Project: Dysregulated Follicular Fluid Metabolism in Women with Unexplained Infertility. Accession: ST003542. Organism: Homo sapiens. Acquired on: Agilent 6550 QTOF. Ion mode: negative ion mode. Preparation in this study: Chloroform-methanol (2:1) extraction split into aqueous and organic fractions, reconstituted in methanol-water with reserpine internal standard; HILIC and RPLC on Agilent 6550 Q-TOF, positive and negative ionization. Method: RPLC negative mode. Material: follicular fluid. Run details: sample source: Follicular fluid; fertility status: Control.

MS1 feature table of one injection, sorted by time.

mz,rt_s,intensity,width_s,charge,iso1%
207.8338,427,1.1e3,29,-,-
222.9906,427,9.9e2,20,-,-
234.9990,427,9.4e2,31,-,-
621.0163,427,9.0e2,20,-,-
977.4404,427,8.9e2,13,-,-
230.8612,427,7.0e2,60,-,-
431.3131,427,6.4e2,25,-,-
140.9184,427,5.9e2,13,-,-
402.0029,427,5.8e2,19,-,-
753.1373,427,4.8e2,9,-,-
316.9844,428,2.2e3,82,-,-
426.9943,428,2.1e3,79,-,-
190.8893,428,1.5e3,139,-,-
143.8847,428,8.3e2,81,-,-
653.0119,428,6.9e2,11,-,-
489.2438,428,6.6e2,32,-,-
413.2665,428,5.1e2,21,-,-
185.8721,429,2.9e3,54,-,-
607.2602,429,2.8e3,30,1,44
394.9915,429,2.5e3,132,-,-
356.9883,429,2.2e3,103,-,-
230.9859,429,1.8e3,74,-,-
310.9895,429,1.7e3,132,-,-
503.0011,429,1.6e3,41,-,-
156.9194,429,1.4e3,112,-,-
474.2344,429,1.1e3,32,-,-
176.8837,429,1.1e3,57,-,-
188.9951,429,8.7e2,37,-,-
229.8783,429,7.1e2,38,-,-
655.0160,429,6.7e2,24,-,-
665.0284,429,5.5e2,11,-,-
416.9937,430,2.3e3,59,-,-
330.9870,430,2.1e3,117,-,-
408.9925,430,2.0e3,29,-,-
478.9996,430,2.0e3,58,-,-
653.2651,430,1.8e3,27,-,-
300.9902,430,1.6e3,105,-,-
141.8884,430,1.3e3,54,-,-
205.8370,430,1.3e3,35,-,-
176.9242,430,1.1e3,49,-,-
289.0064,430,1.0e3,26,-,-
220.8495,430,7.6e2,109,-,-
649.0237,430,5.6e2,34,-,-
236.8947,430,5.3e2,17,-,-
125.8707,430,5.2e2,26,-,-
322.9912,432,2.5e3,178,-,-
290.9875,432,2.0e3,120,-,-
292.9836,432,1.8e3,87,-,-
542.9971,432,1.7e3,14,-,-
449.3160,432,1.3e3,13,-,-
198.9937,432,1.3e3,60,-,-
192.8920,432,1.2e3,57,-,-
313.2318,432,1.2e3,21,-,-
424.2418,432,1.0e3,67,-,-
141.8671,432,8.4e2,95,-,-
633.0120,432,8.0e2,40,-,-
200.9957,432,6.2e2,75,-,-
233.1521,432,5.3e2,11,-,-
555.0083,433,1.7e3,28,-,-
252.9882,433,1.6e3,124,-,-
561.0103,433,1.5e3,44,-,-
210.9954,433,9.3e2,78,-,-
270.9977,433,8.5e2,15,-,-
267.1928,433,8.1e2,42,-,-
975.4254,433,5.6e2,20,-,-
681.0103,433,4.6e2,16,-,-
455.0005,437,2.2e3,94,-,-
458.9941,437,2.0e3,51,-,-
334.9894,437,2.0e3,118,-,-
294.9830,437,1.4e3,17,-,-
308.9930,437,1.3e3,13,-,-
224.9916,437,1.3e3,15,-,-
619.0052,437,1.1e3,30,-,-
222.9943,437,1.1e3,53,-,-
132.9892,437,8.8e2,105,-,-
138.9186,437,8.1e2,57,-,-
140.9152,437,6.1e2,18,-,-
582.2397,437,6.1e2,18,-,-
172.9240,437,5.7e2,21,-,-
374.9891,439,2.7e3,74,-,-
318.9911,439,1.9e3,46,-,-
425.2609,439,1.3e3,21,-,-
607.0132,439,1.3e3,26,-,-
617.0079,439,1.1e3,35,-,-
461.2394,439,1.1e3,61,-,-
262.9941,439,1.1e3,59,-,-
110.9050,439,8.7e2,36,-,-
144.9901,439,8.3e2,83,-,-
453.1383,439,6.8e2,11,-,-
429.2591,440,2.8e3,39,-,-
358.9899,440,2.2e3,170,-,-
186.9974,440,1.4e3,13,-,-
244.9848,440,1.2e3,39,-,-
288.9962,440,1.0e3,15,-,-
200.9243,440,6.0e2,6,-,-
173.8405,440,5.7e2,11,-,-
354.9879,441,2.5e3,70,-,-
581.2347,441,1.2e3,34,-,-
495.2885,441,1.2e3,29,-,-
497.3016,441,9.5e2,32,-,-
209.0023,441,7.6e2,9,-,-
482.1651,441,7.2e2,15,-,-
675.0126,441,6.0e2,9,-,-
313.2340,443,1.3e3,46,-,-
268.9924,443,1.1e3,13,-,-
207.0039,443,6.8e2,16,-,-
549.2892,443,6.4e2,28,-,-
386.9890,445,2.7e3,135,-,-
406.9906,445,2.6e3,151,-,-
348.9892,445,2.5e3,89,-,-
388.9920,445,2.1e3,246,-,-
320.9902,445,1.4e3,43,-,-
317.2085,445,9.4e2,45,-,-
661.0205,445,9.3e2,18,-,-
551.2783,445,8.9e2,40,-,-
152.9934,445,8.8e2,58,-,-
178.8807,445,8.7e2,64,-,-
158.8926,445,8.4e2,23,-,-
604.2498,445,6.3e2,21,-,-
559.0103,448,1.9e3,55,-,-
370.9886,448,1.9e3,38,-,-
493.3109,448,1.7e3,17,-,-
399.2858,448,1.6e3,30,-,-
506.0097,448,6.5e2,31,-,-
426.2653,448,5.4e2,14,-,-
452.9948,451,2.3e3,81,-,-
336.9903,451,2.2e3,250,-,-
328.9847,451,2.2e3,73,-,-
384.9920,451,2.1e3,69,-,-
228.9884,451,2.0e3,126,-,-
302.9868,451,2.0e3,147,-,-
278.9857,451,1.8e3,118,-,-
314.9887,451,1.8e3,18,-,-
326.9870,451,1.6e3,8,-,-
250.1420,451,1.4e3,46,-,-
226.9918,451,1.3e3,108,-,-
473.2934,451,1.2e3,29,-,-
256.9829,451,1.1e3,29,-,-
453.1434,451,9.9e2,32,-,-
445.2889,451,9.4e2,21,-,-
430.2617,451,9.0e2,23,-,-
212.9945,451,8.9e2,47,-,-
457.1685,451,7.1e2,12,-,-
432.9946,452,2.6e3,271,-,-
382.9907,452,2.1e3,72,-,-
420.9945,452,2.1e3,229,-,-
300.9924,452,1.5e3,42,-,-
417.2940,452,1.2e3,27,-,-
160.9148,452,9.9e2,36,-,-
196.9990,452,9.5e2,26,-,-
455.1543,452,8.4e2,54,-,-
677.0216,452,7.1e2,21,-,-
392.9875,454,2.7e3,108,-,-
533.0084,454,2.2e3,34,-,-
509.0009,454,2.1e3,66,-,-
352.9869,454,2.0e3,95,-,-
324.9888,454,1.9e3,15,-,-
296.9905,454,1.5e3,94,-,-
329.2064,454,1.2e3,37,-,-
270.9786,454,1.2e3,18,-,-
473.2993,454,1.1e3,43,-,-
208.9845,454,1.0e3,27,-,-
508.2597,454,4.8e2,20,-,-
205.1568,454,4.6e2,30,-,-
412.9918,456,2.8e3,107,-,-
361.2330,456,2.4e3,32,-,-
413.2569,456,2.1e3,29,-,-
446.9932,456,2.1e3,90,-,-
344.9874,456,1.6e3,64,-,-
268.9875,456,1.4e3,57,-,-
277.1411,456,1.1e3,51,-,-
258.9912,456,1.1e3,32,-,-
499.2782,456,8.1e2,19,-,-
206.9820,456,7.2e2,15,-,-
207.0042,456,7.2e2,13,-,-
434.9927,460,2.8e3,250,-,-
402.9911,460,2.1e3,58,-,-
350.9924,460,1.9e3,102,-,-
230.9858,460,1.8e3,61,-,-
276.9878,460,1.4e3,155,-,-
498.2819,460,1.4e3,29,-,-
274.9920,460,1.2e3,127,-,-
130.9904,460,1.0e3,151,-,-
260.9895,460,9.9e2,63,-,-
200.9954,460,9.6e2,76,-,-
233.0017,460,8.1e2,22,-,-
550.0043,460,5.5e2,13,-,-
438.9937,463,2.8e3,139,-,-
360.9895,463,2.6e3,111,-,-
382.9948,463,1.9e3,102,-,-
414.2697,463,9.3e2,30,-,-
499.2844,463,8.9e2,24,-,-
685.0252,463,8.4e2,13,-,-
176.9953,463,8.3e2,83,-,-
455.2412,463,6.4e2,20,-,-
144.9899,463,6.2e2,24,-,-
220.9824,465,2.1e3,73,-,-
346.9879,465,1.7e3,37,-,-
306.9879,465,1.5e3,47,-,-
262.9905,465,1.3e3,102,-,-
182.9857,465,1.1e3,159,-,-
586.2853,465,1.1e3,33,-,-
231.0021,465,9.2e2,20,-,-
371.2196,465,9.2e2,35,-,-
174.9964,465,7.0e2,27,-,-
524.0030,465,5.1e2,28,-,-
456.9954,467,2.6e3,63,-,-
458.9937,467,2.4e3,211,-,-
464.9953,467,2.3e3,120,-,-
370.9905,467,1.9e3,92,-,-
243.1938,467,8.7e2,40,-,-
362.2368,467,7.2e2,23,-,-
158.8899,467,7.1e2,22,-,-
458.2577,467,6.6e2,26,-,-
175.8377,467,6.2e2,28,-,-
315.2501,471,1.8e3,37,-,-
511.3512,471,1.2e3,28,-,-
162.0167,471,1.0e3,77,-,-
339.2418,471,9.3e2,16,-,-
371.1755,471,8.6e2,31,-,-
568.2731,471,8.3e2,22,-,-
442.2617,471,7.5e2,22,-,-
731.0232,471,5.7e2,25,-,-
398.9906,474,2.7e3,134,-,-
430.9918,474,2.6e3,72,-,-
404.9876,474,2.3e3,79,-,-
426.9880,474,2.0e3,14,-,-
525.0023,474,1.9e3,79,-,-
470.2924,474,1.6e3,48,-,-
246.9934,474,1.4e3,61,-,-
320.1881,474,1.2e3,63,-,-
178.9906,474,1.2e3,126,-,-
501.2360,474,1.1e3,39,-,-
196.9830,474,1.1e3,70,-,-
194.9860,474,9.5e2,63,-,-
269.2066,474,8.9e2,25,-,-
446.2950,474,8.4e2,33,-,-
416.9891,477,2.8e3,103,-,-
436.9880,477,2.7e3,19,-,-
583.0064,477,2.7e3,216,-,-
378.9874,477,2.7e3,114,-,-
363.2492,477,2.6e3,27,-,-
444.9911,477,2.5e3,136,-,-
440.9921,477,2.5e3,165,-,-
372.9912,477,2.4e3,219,-,-
447.3039,477,1.6e3,46,-,-
411.2212,477,1.5e3,29,-,-
244.9853,477,1.5e3,18,-,-
214.9917,477,1.4e3,121,-,-
308.9928,477,1.3e3,30,-,-
152.9943,477,9.2e2,35,-,-
209.0012,477,8.1e2,37,-,-
143.8857,477,7.6e2,25,-,-
118.0282,477,6.3e2,28,-,-
408.9915,479,2.4e3,214,-,-
390.9900,479,2.3e3,157,-,-
428.9907,479,2.2e3,76,-,-
610.2856,479,1.4e3,27,-,-
513.3556,479,8.3e2,24,-,-
381.1340,479,8.3e2,46,-,-
508.0414,479,7.4e2,22,-,-
459.1913,479,6.2e2,14,-,-
490.9936,481,2.8e3,134,-,-
396.9900,481,2.7e3,173,-,-
320.9912,481,1.6e3,60,-,-
691.0136,481,1.1e3,18,-,-
141.8885,481,9.4e2,32,-,-
138.9189,481,6.8e2,35,-,-
488.9934,485,2.9e3,104,-,-
462.9950,485,2.8e3,124,-,-
510.9979,485,2.6e3,222,-,-
547.0028,485,2.5e3,160,-,-
414.9899,485,2.5e3,217,-,-
520.9968,485,2.5e3,90,-,-
410.9910,485,2.3e3,152,-,-
617.0122,485,2.0e3,39,-,-
513.2953,485,2.0e3,28,-,-
657.0175,485,1.7e3,33,-,-
269.2086,485,1.5e3,27,-,-
334.1157,485,1.2e3,28,-,-
329.1880,485,1.2e3,14,-,-
364.2537,485,7.9e2,20,-,-
452.9900,487,2.9e3,79,-,-
454.9939,487,2.7e3,140,-,-
402.9878,487,2.1e3,57,-,-
376.9898,487,1.9e3,158,-,-
969.5650,487,1.7e3,25,1,47
249.1458,487,1.4e3,16,-,-
620.1778,487,1.2e3,24,-,-
307.1550,487,9.9e2,29,-,-
612.1689,487,9.8e2,17,-,-
564.2205,487,9.1e2,24,-,-
210.9917,487,8.5e2,24,-,-
565.0043,491,2.8e3,229,-,-
597.0089,491,2.7e3,210,-,-
450.2565,491,2.7e3,40,-,-
506.9968,491,2.6e3,166,-,-
482.9964,491,2.6e3,196,-,-
541.0003,491,2.6e3,110,-,-
478.9939,491,2.6e3,103,-,-
502.9958,491,2.5e3,180,-,-
404.9937,491,2.3e3,167,-,-
286.9913,491,1.8e3,172,-,-
618.1814,491,1.0e3,21,-,-
333.2136,491,8.3e2,18,-,-
164.9962,491,8.2e2,45,-,-
567.0008,494,2.9e3,187,-,-
472.9928,494,2.8e3,50,-,-
533.0011,494,2.8e3,111,-,-
474.2573,494,2.8e3,32,1,34
551.0051,494,2.7e3,225,-,-
500.9962,494,2.7e3,164,-,-
545.0030,494,2.5e3,169,-,-
492.9956,494,2.4e3,108,-,-
506.9987,494,2.3e3,94,-,-
298.9906,494,2.0e3,57,-,-
330.9866,494,1.9e3,80,-,-
346.9918,494,1.8e3,85,-,-
236.9894,494,1.5e3,98,-,-
384.2534,494,1.5e3,25,-,-
146.9857,494,1.2e3,198,-,-
112.9839,494,1.2e3,141,-,-
601.0076,498,2.9e3,207,-,-
476.9975,498,2.9e3,108,-,-
487.0001,498,2.7e3,202,-,-
470.9934,498,2.7e3,111,-,-
515.0019,498,2.6e3,171,-,-
436.9927,498,2.6e3,142,-,-
599.0049,498,2.6e3,214,-,-
538.9991,498,2.5e3,168,-,-
424.9904,498,2.5e3,143,-,-
365.2647,498,2.4e3,29,-,-
559.0036,498,2.4e3,72,-,-
496.9986,498,2.4e3,137,-,-
508.9940,498,2.4e3,106,-,-
649.0096,498,2.1e3,195,-,-
498.2592,498,2.1e3,29,-,-
278.9878,498,1.8e3,88,-,-
292.9849,498,1.7e3,119,-,-
996.5844,498,1.6e3,14,-,-
610.2404,498,1.6e3,26,-,-
268.9898,498,1.5e3,58,-,-
689.0186,498,1.5e3,79,-,-
224.9936,498,1.3e3,176,-,-
190.9920,498,1.3e3,140,-,-
497.2909,498,1.1e3,33,-,-
250.9897,498,1.0e3,37,-,-
128.9944,498,9.9e2,142,-,-
739.0234,498,8.0e2,34,-,-
531.0009,502,2.9e3,135,-,-
529.0002,502,2.9e3,134,-,-
319.2236,502,2.8e3,60,-,-
480.9978,502,2.8e3,114,-,-
527.0001,502,2.6e3,223,-,-
448.9942,502,2.6e3,233,-,-
593.0067,502,2.6e3,206,-,-
266.9838,502,2.5e3,53,-,-
428.9940,502,2.5e3,152,-,-
631.0066,502,2.5e3,144,-,-
595.0063,502,2.4e3,218,-,-
562.3096,502,2.3e3,33,-,-
659.0114,502,2.0e3,167,-,-
356.9929,502,2.0e3,130,-,-
388.9860,502,1.8e3,33,-,-
673.0162,502,1.8e3,57,-,-
574.3182,502,1.8e3,27,-,-
644.1992,502,1.5e3,40,-,-
634.2365,502,1.5e3,23,-,-
332.9925,502,1.3e3,83,-,-
222.9960,502,1.2e3,44,-,-
270.9807,502,1.2e3,67,-,-
262.9944,502,1.2e3,31,-,-
717.0140,502,1.1e3,33,-,-
466.9939,506,2.9e3,140,-,-
494.9936,506,2.8e3,61,-,-
561.0035,506,2.8e3,101,-,-
619.0077,506,2.8e3,176,-,-
615.0086,506,2.7e3,142,-,-
611.0109,506,2.7e3,66,-,-
524.9988,506,2.7e3,184,-,-
573.0034,506,2.7e3,215,-,-
535.0003,506,2.7e3,137,-,-
605.0048,506,2.6e3,206,-,-
585.0042,506,2.6e3,214,-,-
519.0014,506,2.6e3,250,-,-
553.0014,506,2.6e3,146,-,-
442.9927,506,2.5e3,116,-,-
617.0053,506,2.5e3,196,-,-
557.0043,506,2.5e3,116,-,-
446.9884,506,2.5e3,53,-,-
603.0064,506,2.4e3,207,-,-
625.0074,506,2.4e3,196,-,-
635.0083,506,2.3e3,191,-,-
607.0097,506,2.3e3,112,-,-
645.0154,506,2.2e3,91,-,-
633.0094,506,2.2e3,194,-,-
574.2416,506,2.2e3,20,-,-
651.0107,506,2.1e3,180,-,-
665.0162,506,2.1e3,84,-,-
661.0136,506,2.1e3,130,-,-
